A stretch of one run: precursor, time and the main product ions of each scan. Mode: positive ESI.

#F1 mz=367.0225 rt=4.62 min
msms = {133.0619: 114, 155.0880: 85, 161.0869: 74, 175.1105: 77, 229.1205: 77, 261.1574: 85, 287.0651: 483, 317.2079: 185, 321.9891: 99, 324.1124: 119, 335.2254: 131, 349.1548: 80, 351.0910: 80, 367.0209: 1000}

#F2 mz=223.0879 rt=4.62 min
msms = {123.0139: 79, 131.9333: 99, 143.0719: 135, 151.0394: 87, 159.9711: 87, 163.0046: 60, 171.1168: 71, 191.0184: 99, 199.9456: 143, 207.0612: 63, 210.0266: 56, 219.9916: 107, 223.0916: 1000}

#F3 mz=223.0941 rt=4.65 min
msms = {119.0819: 96, 134.0710: 129, 141.1250: 92, 147.0432: 104, 148.1039: 71, 151.0745: 92, 156.9833: 62, 159.9723: 83, 199.9964: 88, 201.0867: 125, 207.0683: 125, 209.0287: 112, 210.0833: 133, 223.0922: 1000}

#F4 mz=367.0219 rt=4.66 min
msms = {110.1028: 56, 135.0834: 58, 157.1254: 53, 191.1408: 108, 194.0915: 56, 227.1000: 56, 267.0941: 59, 285.2313: 52, 287.0319: 61, 287.0644: 272, 288.0550: 61, 365.1424: 75, 365.2598: 55, 367.0209: 1000}

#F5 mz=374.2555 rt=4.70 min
msms = {83.0899: 540, 108.0848: 445, 145.0992: 587, 171.1431: 762, 196.9116: 429, 219.9711: 397, 293.1484: 445, 301.2062: 476, 331.0737: 429, 335.1743: 413, 345.2298: 445, 372.0807: 429, 372.1471: 460, 374.2562: 1000}

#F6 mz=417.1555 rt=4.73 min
msms = {255.1003: 611, 256.1028: 76, 257.0970: 70, 262.9887: 58, 297.0266: 70, 297.2894: 68, 339.1620: 76, 358.9691: 59, 379.0072: 65, 398.0617: 59, 413.1212: 58, 415.2053: 77, 415.2695: 61, 417.1561: 1000}

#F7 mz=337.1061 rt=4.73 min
msms = {111.0618: 135, 115.0887: 135, 121.0641: 106, 123.0395: 269, 165.0617: 139, 178.0291: 155, 210.1430: 110, 218.9976: 110, 237.1499: 118, 255.0608: 310, 323.0594: 204, 335.0256: 143, 335.2169: 118, 337.1029: 1000}

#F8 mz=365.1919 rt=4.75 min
msms = {81.0715: 228, 123.0834: 246, 141.0537: 127, 149.0997: 158, 167.0095: 162, 209.0425: 127, 281.1899: 215, 305.0560: 171, 329.1967: 154, 332.2098: 167, 346.1163: 132, 363.1768: 175, 363.2181: 583, 365.1947: 1000}

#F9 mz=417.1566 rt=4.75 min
msms = {83.0206: 115, 172.0384: 119, 176.1064: 140, 222.8989: 133, 255.1042: 507, 256.1067: 133, 311.1662: 115, 320.9819: 108, 329.1475: 122, 332.0483: 108, 394.9367: 126, 406.0324: 104, 415.1897: 183, 417.1558: 1000}

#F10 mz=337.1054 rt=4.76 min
msms = {105.0738: 103, 118.9456: 151, 121.0677: 112, 171.1046: 164, 221.1079: 138, 229.0884: 108, 256.0757: 177, 257.0217: 108, 274.1335: 108, 292.9569: 134, 303.1750: 125, 320.1565: 159, 335.0194: 138, 337.1044: 1000}

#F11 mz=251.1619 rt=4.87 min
msms = {98.9850: 32, 116.0008: 41, 130.0649: 59, 131.0670: 47, 137.0928: 77, 149.0686: 53, 164.1155: 55, 172.1857: 105, 192.9584: 32, 227.9598: 36, 233.1519: 36, 241.0242: 45, 246.0605: 36, 251.1601: 1000}

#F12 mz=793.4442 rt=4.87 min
msms = {86.0975: 120, 88.9889: 74, 159.1124: 76, 173.1291: 108, 187.1082: 94, 201.1246: 73, 226.1181: 56, 247.1322: 55, 315.1708: 63, 337.1488: 77, 340.1020: 68, 456.7613: 64, 557.3015: 68, 793.4440: 1000}

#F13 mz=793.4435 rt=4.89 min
msms = {86.0967: 74, 132.0963: 70, 247.1390: 67, 360.2356: 69, 389.1223: 65, 403.1776: 61, 423.0155: 65, 513.7569: 92, 539.7939: 60, 548.2967: 72, 557.8077: 83, 673.6543: 60, 717.4907: 61, 793.4434: 1000}

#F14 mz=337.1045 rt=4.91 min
msms = {91.0536: 84, 96.0468: 126, 125.0967: 100, 127.0758: 96, 130.0689: 123, 203.1451: 123, 214.9216: 92, 235.0033: 119, 253.0486: 107, 260.0283: 115, 274.9353: 115, 319.1883: 92, 335.1357: 123, 337.1026: 1000}

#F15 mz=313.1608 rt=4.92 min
msms = {91.0519: 75, 149.0575: 160, 194.9998: 104, 197.0992: 75, 199.0710: 93, 210.9417: 141, 236.0326: 96, 247.9485: 88, 249.9931: 96, 291.0286: 72, 311.0834: 272, 311.1632: 123, 311.2508: 149, 313.1615: 1000}

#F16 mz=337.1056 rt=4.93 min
msms = {98.9838: 75, 135.0023: 94, 137.0643: 114, 202.0334: 104, 202.1288: 88, 204.0936: 78, 215.0621: 78, 255.0538: 78, 255.0750: 94, 265.0378: 98, 273.1513: 91, 334.9591: 78, 335.1874: 104, 337.1081: 1000}

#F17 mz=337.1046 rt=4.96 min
msms = {83.0536: 100, 109.0978: 82, 123.0487: 100, 197.0783: 84, 204.0986: 87, 211.1681: 90, 258.1114: 79, 259.0970: 79, 292.0749: 92, 309.0609: 79, 318.9403: 82, 327.6673: 82, 335.2190: 107, 337.1072: 1000}

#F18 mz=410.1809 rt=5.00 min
msms = {83.0218: 36, 161.0957: 42, 163.0680: 51, 189.1286: 69, 190.0849: 187, 191.0826: 49, 217.1198: 58, 218.1171: 258, 231.1329: 37, 234.1479: 558, 235.1502: 93, 244.1348: 35, 408.2190: 44, 410.1815: 1000}

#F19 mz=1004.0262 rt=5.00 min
msms = {83.0205: 65, 153.0914: 63, 159.9010: 69, 240.0657: 59, 367.0064: 69, 590.2919: 59, 614.9673: 74, 631.0717: 82, 651.6979: 61, 843.4108: 63, 943.8964: 164, 943.9877: 1000, 944.9812: 286, 947.0264: 65}

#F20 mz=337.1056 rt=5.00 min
msms = {153.0581: 83, 229.1194: 93, 243.0596: 90, 255.1019: 80, 258.9667: 126, 277.0353: 73, 279.1753: 83, 286.1340: 80, 298.9978: 93, 313.0725: 83, 314.9396: 140, 319.1565: 83, 335.2229: 90, 337.1017: 1000}

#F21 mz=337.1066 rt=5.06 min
msms = {133.0992: 85, 153.0892: 105, 192.9051: 85, 192.9242: 101, 210.0696: 178, 216.9285: 89, 274.0906: 93, 289.1501: 116, 300.9997: 112, 315.7719: 178, 318.3153: 85, 319.0900: 85, 335.0195: 85, 337.1059: 1000}

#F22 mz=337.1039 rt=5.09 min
msms = {83.0223: 96, 120.0792: 100, 145.0468: 115, 156.0245: 92, 165.0907: 100, 283.0123: 138, 285.0894: 96, 294.0639: 111, 294.9635: 103, 318.2232: 96, 334.9560: 138, 335.1111: 230, 335.2133: 146, 337.1055: 1000}

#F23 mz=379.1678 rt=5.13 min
msms = {171.0709: 98, 174.0953: 133, 187.0991: 60, 188.1045: 75, 200.1382: 67, 202.1222: 1000, 203.0916: 78, 203.1297: 109, 216.1390: 284, 217.1444: 224, 220.0854: 60, 234.0963: 67, 336.7915: 67, 379.1689: 548}

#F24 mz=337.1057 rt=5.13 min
msms = {123.9304: 113, 145.0541: 104, 187.1459: 85, 203.0007: 149, 246.1130: 104, 255.0624: 76, 256.1150: 104, 257.1131: 76, 275.1302: 98, 296.9677: 88, 319.2825: 76, 335.0224: 76, 335.2243: 76, 337.1025: 1000}

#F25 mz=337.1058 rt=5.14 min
msms = {123.0407: 82, 143.0833: 85, 161.0078: 70, 167.9484: 82, 203.9780: 99, 205.0337: 73, 264.9703: 76, 273.9502: 90, 277.1386: 82, 294.0773: 85, 299.1155: 90, 316.9488: 73, 335.2136: 76, 337.1057: 1000}

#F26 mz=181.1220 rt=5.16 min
msms = {113.0595: 59, 113.9850: 45, 125.0588: 77, 127.0745: 65, 136.9883: 37, 138.0674: 65, 141.9547: 104, 153.1260: 39, 159.9670: 81, 163.1046: 102, 163.1296: 51, 177.9791: 71, 179.0651: 77, 181.1240: 1000}

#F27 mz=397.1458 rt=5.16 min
msms = {123.0464: 87, 135.0846: 96, 163.1157: 138, 181.1226: 135, 203.1023: 96, 206.0764: 114, 217.0328: 117, 221.1180: 336, 235.0397: 102, 240.1279: 96, 243.1303: 96, 306.0288: 96, 395.2024: 90, 397.1480: 1000}

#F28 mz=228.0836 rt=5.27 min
msms = {98.9755: 233, 116.9867: 144, 135.0825: 1000, 139.0607: 106, 158.9961: 191, 163.9377: 110, 176.0230: 110, 177.0052: 356, 181.0866: 932, 182.0887: 288, 186.9690: 110, 195.1066: 220, 200.0509: 674, 209.0588: 661}

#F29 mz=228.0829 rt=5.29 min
msms = {98.9753: 410, 128.9853: 207, 135.0790: 229, 158.9950: 263, 164.0397: 128, 179.0456: 139, 181.0854: 673, 182.0886: 334, 186.9552: 128, 195.0207: 147, 200.0537: 1000, 201.0107: 132, 209.0608: 195, 215.0714: 128}

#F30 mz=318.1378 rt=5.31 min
msms = {91.0483: 72, 107.0622: 70, 119.0868: 86, 126.0203: 86, 151.1118: 666, 152.1113: 120, 194.0042: 95, 207.1025: 75, 239.1606: 70, 276.1154: 75, 277.0354: 70, 295.0018: 70, 316.1626: 145, 318.1370: 1000}

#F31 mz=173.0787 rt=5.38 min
msms = {84.9570: 60, 122.0188: 177, 123.0268: 88, 131.9957: 95, 134.0168: 88, 135.8188: 191, 150.0134: 1000, 154.9644: 74, 165.0016: 81, 173.0804: 505}

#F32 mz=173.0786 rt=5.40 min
msms = {112.0400: 116, 126.9679: 60, 130.0837: 79, 132.0068: 262, 146.0599: 255, 150.0125: 584, 163.0503: 142, 167.9467: 64, 170.9667: 71, 173.0801: 1000}

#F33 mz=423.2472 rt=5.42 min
msms = {120.0800: 96, 229.1638: 101, 261.1212: 123, 267.1767: 205, 281.1919: 99, 299.1995: 96, 336.8973: 107, 345.2119: 331, 363.1745: 147, 363.2187: 1000, 367.0176: 128, 385.2018: 277, 400.1970: 133, 403.2144: 125}

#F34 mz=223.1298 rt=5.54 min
msms = {121.0640: 114, 136.0818: 97, 141.9588: 101, 172.0425: 156, 185.0185: 84, 187.1060: 105, 188.1311: 156, 196.9895: 114, 197.0766: 156, 198.0039: 114, 199.9889: 101, 200.0995: 156, 223.1329: 1000}

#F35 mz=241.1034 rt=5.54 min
msms = {102.9704: 99, 133.0873: 140, 159.0157: 59, 161.9686: 126, 177.1624: 99, 223.1753: 95, 225.1611: 54, 241.1053: 1000}

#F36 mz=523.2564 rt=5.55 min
msms = {97.0654: 100, 103.0244: 95, 109.0664: 302, 226.9223: 110, 266.9267: 107, 283.2221: 127, 293.1974: 88, 347.2213: 703, 348.2334: 244, 424.1812: 112, 424.9105: 88, 498.4926: 315, 507.5073: 205, 523.2540: 1000}

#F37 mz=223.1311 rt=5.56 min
msms = {97.9719: 108, 115.9801: 99, 119.0504: 99, 144.0628: 142, 149.0984: 82, 159.9702: 155, 187.1564: 73, 198.0019: 52, 199.9984: 190, 205.0189: 91, 210.1133: 116, 223.1321: 1000}

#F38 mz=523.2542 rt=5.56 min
msms = {97.0628: 385, 109.0622: 263, 267.2200: 169, 301.2127: 297, 337.1248: 148, 347.2218: 894, 373.1989: 148, 418.8466: 148, 461.1580: 165, 469.2567: 148, 498.4942: 369, 507.5030: 229, 507.9918: 136, 523.2516: 1000}

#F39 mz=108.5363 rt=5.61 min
msms = {87.0061: 234, 96.0074: 125, 98.5129: 1000}

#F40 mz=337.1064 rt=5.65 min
msms = {182.9597: 93, 193.0845: 96, 246.0916: 62, 246.9543: 103, 268.9713: 113, 277.1797: 69, 278.9302: 86, 292.8760: 103, 296.9487: 79, 297.1013: 62, 300.8941: 82, 321.1557: 65, 335.2115: 124, 337.1066: 1000}

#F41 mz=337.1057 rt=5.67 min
msms = {80.9477: 65, 123.1008: 98, 149.0582: 68, 205.7949: 73, 214.9510: 89, 250.9094: 70, 255.0523: 65, 266.1037: 79, 275.1031: 108, 318.9071: 68, 323.8988: 95, 335.2222: 81, 335.2497: 79, 337.1020: 1000}

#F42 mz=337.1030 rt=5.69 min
msms = {120.9962: 500, 135.0023: 750, 149.0623: 556, 158.9791: 500, 162.1332: 583, 165.0888: 639, 186.1003: 722, 212.9958: 722, 217.0028: 972, 232.9628: 1000, 247.1216: 694, 249.0920: 556, 298.9203: 556, 335.2228: 972}

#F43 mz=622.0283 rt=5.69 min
msms = {125.9991: 151, 266.1401: 128, 288.1382: 122, 352.9542: 105, 386.7741: 89, 411.9846: 151, 413.9774: 102, 416.8640: 122, 452.9584: 102, 460.8319: 102, 518.0933: 112, 562.1386: 112, 616.5286: 109, 622.0333: 1000}

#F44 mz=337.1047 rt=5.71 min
msms = {158.9651: 59, 194.9361: 62, 233.0685: 72, 257.9769: 82, 258.9670: 75, 260.1711: 72, 280.1329: 79, 291.2221: 62, 291.9388: 75, 301.2305: 108, 313.0888: 69, 319.1861: 85, 335.2176: 151, 337.1045: 1000}

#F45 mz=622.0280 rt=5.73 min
msms = {227.9447: 105, 269.9387: 101, 310.2590: 137, 311.9567: 98, 393.9746: 118, 461.4371: 108, 475.9862: 118, 477.9933: 111, 484.7609: 111, 496.9235: 101, 498.8354: 124, 540.0024: 101, 586.3185: 108, 622.0281: 1000}

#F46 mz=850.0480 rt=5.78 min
msms = {288.0307: 61, 337.9083: 61, 543.9728: 61, 582.8236: 67, 583.9708: 69, 655.9796: 61, 672.3820: 67, 735.3426: 80, 743.9385: 67, 768.6312: 67, 807.9221: 69, 808.0001: 1000, 809.0088: 164, 850.0505: 187}

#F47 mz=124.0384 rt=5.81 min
msms = {120.9805: 541, 124.0404: 1000}

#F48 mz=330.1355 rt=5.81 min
msms = {83.0251: 216, 84.0463: 144, 85.0983: 171, 130.0484: 1000, 139.0240: 117, 149.0608: 423, 158.0193: 122, 164.0380: 311, 165.1186: 131, 173.1303: 144, 215.0393: 149, 249.0023: 140, 288.9496: 149, 300.8866: 122}

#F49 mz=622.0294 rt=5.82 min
msms = {105.1125: 108, 158.9666: 100, 167.1088: 76, 331.9567: 102, 335.2140: 89, 337.1098: 129, 340.8752: 119, 352.9330: 111, 393.9669: 97, 470.1879: 94, 479.0020: 78, 557.2606: 94, 620.3809: 86, 622.0255: 1000}

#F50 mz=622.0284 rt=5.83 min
msms = {125.9957: 150, 133.9814: 107, 178.9019: 107, 195.9868: 96, 245.8948: 93, 318.9705: 101, 383.8612: 240, 393.9798: 93, 394.8250: 101, 413.9828: 79, 446.8835: 79, 455.9852: 96, 477.9565: 85, 622.0324: 1000}

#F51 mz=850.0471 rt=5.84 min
msms = {139.0541: 114, 266.9504: 87, 397.2288: 108, 517.7567: 93, 557.2709: 87, 672.4247: 93, 714.8242: 122, 726.7913: 96, 807.9056: 90, 808.0010: 1000, 808.9854: 93, 812.0386: 82, 814.5490: 122, 850.0505: 423}

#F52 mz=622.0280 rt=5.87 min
msms = {175.0376: 59, 272.9413: 69, 285.9549: 69, 308.9842: 84, 331.2458: 97, 393.9702: 120, 415.9630: 82, 475.9585: 66, 530.6165: 105, 540.0024: 89, 558.8882: 71, 559.0261: 66, 559.9756: 69, 622.0261: 1000}

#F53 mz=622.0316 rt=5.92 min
msms = {135.0080: 115, 195.1514: 89, 245.9270: 93, 247.9384: 172, 276.9605: 89, 290.9172: 83, 370.9729: 105, 371.9520: 96, 442.8588: 128, 477.0722: 93, 477.9909: 137, 540.0010: 109, 558.0150: 137, 622.0345: 1000}

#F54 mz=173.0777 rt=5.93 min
msms = {122.0195: 248, 131.9333: 131, 132.0038: 84, 137.0576: 140, 149.9827: 51, 150.0163: 1000, 160.9917: 117, 161.9960: 103, 168.0228: 98}

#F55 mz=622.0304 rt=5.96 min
msms = {229.8350: 83, 254.9213: 103, 285.1149: 75, 285.9478: 80, 309.8238: 72, 414.8442: 80, 435.9216: 72, 462.9456: 69, 467.0157: 83, 475.8757: 69, 484.8005: 69, 506.1558: 72, 558.0113: 101, 622.0270: 1000}

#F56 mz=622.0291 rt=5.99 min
msms = {145.0146: 96, 168.9596: 119, 204.9152: 96, 245.9348: 142, 304.9948: 93, 309.9422: 132, 331.9405: 139, 338.1122: 106, 413.9817: 132, 415.9668: 96, 458.6994: 146, 484.1574: 99, 539.9670: 109, 622.0355: 1000}

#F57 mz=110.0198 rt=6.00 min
msms = {87.0064: 1000, 87.1122: 260, 96.0091: 727, 97.0117: 532, 98.0061: 286, 98.0240: 753, 106.0131: 493, 110.0219: 468}

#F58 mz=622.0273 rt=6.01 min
msms = {178.9483: 69, 245.9363: 121, 269.9265: 58, 344.1688: 102, 393.9665: 58, 460.0307: 56, 475.9862: 81, 477.9890: 73, 480.8768: 63, 540.0070: 156, 543.0862: 65, 554.9504: 62, 571.4024: 71, 622.0268: 1000}

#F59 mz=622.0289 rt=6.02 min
msms = {269.1944: 55, 272.9464: 55, 291.9530: 53, 351.9576: 64, 368.1352: 55, 393.9734: 111, 417.9745: 58, 466.9622: 55, 498.0726: 57, 551.1107: 55, 576.7790: 60, 578.8792: 78, 595.1916: 76, 622.0325: 1000}

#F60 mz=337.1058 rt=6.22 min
msms = {78.0165: 107, 134.9957: 93, 154.1333: 133, 207.1194: 74, 259.0204: 89, 269.0240: 63, 276.1344: 144, 276.9661: 104, 278.9410: 59, 296.8749: 59, 315.1702: 93, 335.1383: 93, 335.2154: 226, 337.1052: 1000}

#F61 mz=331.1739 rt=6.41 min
msms = {113.0379: 76, 113.0609: 1000, 135.0025: 83, 149.0635: 146, 160.0059: 73, 177.0369: 110, 187.1498: 70, 198.9372: 76, 249.0028: 130, 283.1048: 76, 288.9486: 140, 291.0242: 183, 294.9730: 120, 329.1647: 103}

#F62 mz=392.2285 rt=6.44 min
msms = {83.0224: 62, 112.8726: 60, 113.0603: 1000, 149.0166: 62, 150.0280: 72, 189.0581: 117, 198.8983: 62, 243.1414: 69, 247.1476: 74, 281.1960: 82, 296.1045: 69, 296.9826: 65, 375.1960: 104, 376.2067: 77}

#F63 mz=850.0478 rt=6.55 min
msms = {135.0030: 70, 411.9416: 68, 478.9704: 68, 489.7892: 78, 490.2584: 57, 543.9735: 63, 582.8046: 74, 675.9863: 98, 694.8450: 78, 742.9032: 74, 756.3856: 63, 807.6829: 70, 808.0016: 1000, 809.0210: 115}

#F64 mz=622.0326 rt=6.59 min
msms = {206.9684: 70, 215.0157: 83, 227.9271: 70, 247.9311: 120, 331.9544: 99, 332.0556: 81, 333.9568: 83, 356.9506: 86, 375.4563: 107, 427.0722: 81, 469.9814: 86, 549.0197: 73, 619.3108: 83, 622.0258: 1000}

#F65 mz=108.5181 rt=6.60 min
msms = {87.0052: 780, 96.0079: 1000, 99.0005: 854, 105.0144: 488}

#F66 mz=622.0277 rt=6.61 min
msms = {128.0078: 71, 158.9640: 112, 204.9801: 96, 245.9312: 229, 318.9140: 90, 330.9529: 101, 332.3374: 71, 391.9711: 98, 424.8859: 85, 457.9791: 74, 475.9834: 96, 477.9785: 123, 535.7407: 76, 622.0262: 1000}

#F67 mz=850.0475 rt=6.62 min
msms = {229.0665: 118, 261.1206: 129, 277.9227: 129, 334.8761: 97, 339.9394: 143, 368.8488: 183, 543.9725: 140, 613.3027: 140, 675.9836: 229, 695.9850: 104, 808.0085: 1000, 809.0116: 272, 831.4147: 129, 850.0433: 709}

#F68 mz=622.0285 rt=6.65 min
msms = {243.9441: 129, 247.9252: 86, 369.7766: 89, 447.2796: 106, 455.9929: 71, 461.8828: 71, 476.0030: 154, 477.9937: 71, 544.4583: 71, 544.8663: 71, 558.0262: 103, 558.9778: 71, 579.8860: 71, 622.0289: 1000}

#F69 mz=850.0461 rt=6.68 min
msms = {135.0052: 68, 139.0458: 68, 236.9530: 73, 243.9317: 73, 248.9193: 73, 375.4437: 93, 390.8528: 73, 485.9787: 83, 497.7730: 76, 668.9836: 78, 807.9972: 1000, 808.0814: 76, 809.0007: 217, 824.9643: 73}

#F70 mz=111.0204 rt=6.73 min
msms = {87.0027: 1000, 88.0025: 472, 96.0087: 674, 99.0160: 247, 99.9505: 292, 105.0038: 303, 105.0967: 135}

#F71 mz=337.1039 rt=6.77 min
msms = {80.9488: 44, 118.0630: 109, 159.0174: 72, 169.1049: 68, 177.0087: 75, 222.9440: 65, 237.0817: 75, 250.9429: 55, 267.9756: 96, 294.0529: 78, 319.2749: 68, 335.1775: 99, 335.2196: 184, 337.1052: 1000}

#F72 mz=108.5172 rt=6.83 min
msms = {95.0153: 92, 96.0082: 44, 98.5115: 1000, 105.5063: 120, 105.5177: 144}

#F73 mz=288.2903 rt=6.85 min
msms = {83.0216: 86, 88.0724: 127, 106.0837: 61, 201.0129: 82, 268.1052: 82, 286.7644: 57, 288.2870: 1000}

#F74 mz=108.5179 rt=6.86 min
msms = {87.0038: 107, 96.5149: 45, 97.5138: 226, 98.5131: 1000, 105.0171: 169}

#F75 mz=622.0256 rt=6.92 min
msms = {132.9915: 84, 190.9629: 78, 247.9306: 87, 300.0031: 67, 329.9514: 73, 355.0666: 73, 414.9485: 112, 430.3763: 87, 464.9285: 78, 475.9960: 70, 482.8664: 78, 503.8266: 81, 535.9785: 89, 622.0240: 1000}

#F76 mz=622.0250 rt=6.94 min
msms = {190.9506: 57, 246.9208: 69, 269.9348: 66, 270.9218: 91, 290.9242: 69, 298.9775: 61, 309.9511: 59, 331.9543: 69, 473.3268: 101, 476.9077: 59, 540.0177: 103, 548.7491: 88, 619.4771: 71, 622.0244: 1000}

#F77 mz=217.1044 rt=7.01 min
msms = {82.9436: 55, 132.9895: 74, 133.9323: 74, 136.9384: 74, 152.9720: 125, 175.0313: 78, 181.0109: 122, 194.0017: 63, 195.0425: 92, 210.9552: 103, 217.1060: 1000}

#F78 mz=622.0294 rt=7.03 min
msms = {210.9997: 72, 269.9201: 67, 274.9249: 79, 391.2315: 84, 392.9467: 64, 398.8992: 79, 402.7303: 74, 448.3543: 72, 453.1449: 64, 477.9922: 97, 500.8415: 67, 536.9072: 69, 540.0148: 82, 622.0266: 1000}

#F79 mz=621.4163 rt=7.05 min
msms = {91.1008: 58, 204.9754: 54, 207.9894: 48, 267.9321: 65, 292.9218: 50, 311.2166: 54, 329.9522: 58, 331.0254: 54, 368.8875: 61, 391.9652: 67, 413.9765: 81, 447.2776: 56, 476.9565: 52, 621.4174: 1000}

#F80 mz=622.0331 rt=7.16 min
msms = {158.9678: 83, 226.9767: 101, 248.9159: 77, 267.9337: 116, 269.9443: 77, 333.9531: 86, 349.9611: 83, 380.2129: 92, 382.8511: 77, 412.4771: 140, 413.9825: 155, 426.8398: 83, 475.9944: 134, 622.0272: 1000}

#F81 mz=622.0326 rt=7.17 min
msms = {142.9468: 82, 176.9828: 99, 242.9587: 92, 245.9328: 89, 324.2936: 112, 331.9604: 105, 337.0984: 92, 351.9555: 155, 382.9555: 82, 413.9786: 138, 460.8723: 112, 619.4000: 306, 620.4088: 102, 622.0282: 1000}

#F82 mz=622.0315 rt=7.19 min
msms = {239.0316: 110, 254.9804: 72, 287.9358: 97, 335.2211: 83, 373.9716: 83, 415.9778: 75, 439.3779: 72, 442.9320: 69, 453.2429: 77, 510.8876: 91, 563.8497: 72, 619.4007: 290, 620.4100: 174, 622.0273: 1000}

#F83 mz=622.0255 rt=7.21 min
msms = {120.0816: 95, 145.0111: 78, 162.1160: 90, 231.9202: 106, 281.0484: 98, 295.1055: 92, 349.9631: 109, 353.9695: 109, 373.9628: 90, 393.9669: 101, 477.9904: 90, 619.4008: 392, 620.4033: 190, 622.0280: 1000}

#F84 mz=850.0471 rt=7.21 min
msms = {295.9404: 50, 426.8549: 55, 437.1931: 1000, 438.1375: 63, 438.1974: 262, 502.7400: 55, 543.9523: 83, 563.9666: 49, 583.9903: 58, 721.2273: 47, 808.0001: 617, 808.9924: 178, 809.5003: 68, 850.0529: 230}

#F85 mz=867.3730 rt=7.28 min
msms = {437.1965: 33, 453.1674: 1000, 454.1696: 270, 455.1674: 133, 457.1765: 23}

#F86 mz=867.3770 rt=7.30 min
msms = {83.0212: 30, 86.0965: 44, 158.0199: 27, 241.1300: 30, 442.8996: 25, 453.1663: 1000, 454.1722: 167, 455.1623: 148, 533.0183: 41, 601.1379: 31, 624.8210: 24, 655.0182: 26, 655.7667: 31, 827.0706: 24}

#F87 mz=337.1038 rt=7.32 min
msms = {117.0923: 134, 181.0867: 78, 184.9030: 78, 204.9943: 74, 211.0013: 87, 213.0018: 108, 224.9385: 113, 250.9585: 74, 251.9427: 82, 277.2083: 87, 296.8973: 100, 331.8189: 113, 335.2186: 195, 337.1059: 1000}

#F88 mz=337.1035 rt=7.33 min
msms = {80.9561: 709, 140.1472: 645, 143.0518: 742, 151.0722: 806, 209.1219: 903, 211.1338: 806, 233.9584: 806, 235.1641: 871, 249.1824: 871, 272.0011: 677, 274.9675: 774, 292.9623: 645, 295.0199: 645, 335.1854: 1000}

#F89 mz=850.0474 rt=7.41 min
msms = {245.9021: 130, 254.9731: 141, 410.9353: 126, 437.1851: 220, 481.9896: 112, 508.2685: 101, 527.8494: 112, 675.9865: 173, 772.4193: 112, 807.9172: 144, 807.9932: 1000, 809.0253: 224, 848.4474: 116, 850.0466: 404}

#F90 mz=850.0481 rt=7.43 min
msms = {233.1411: 128, 259.9521: 80, 351.0462: 85, 470.7555: 83, 543.9293: 83, 684.6824: 114, 727.8615: 83, 746.7676: 103, 760.8454: 103, 807.8862: 151, 807.9954: 1000, 808.9971: 140, 848.4600: 77, 850.0462: 416}

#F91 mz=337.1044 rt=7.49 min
msms = {109.0997: 78, 132.9014: 84, 151.0058: 113, 164.9268: 84, 181.0587: 100, 208.9051: 81, 234.9926: 68, 258.9620: 74, 277.1802: 71, 280.9013: 87, 284.1787: 81, 325.1658: 81, 335.2202: 162, 337.1030: 1000}

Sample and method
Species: Mus musculus
Mass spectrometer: maXis
Study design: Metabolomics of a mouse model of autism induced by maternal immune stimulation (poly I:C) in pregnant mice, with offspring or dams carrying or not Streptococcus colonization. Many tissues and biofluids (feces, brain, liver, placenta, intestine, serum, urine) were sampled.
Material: urine
Treatment: poly I:C, Streptococcus
Study: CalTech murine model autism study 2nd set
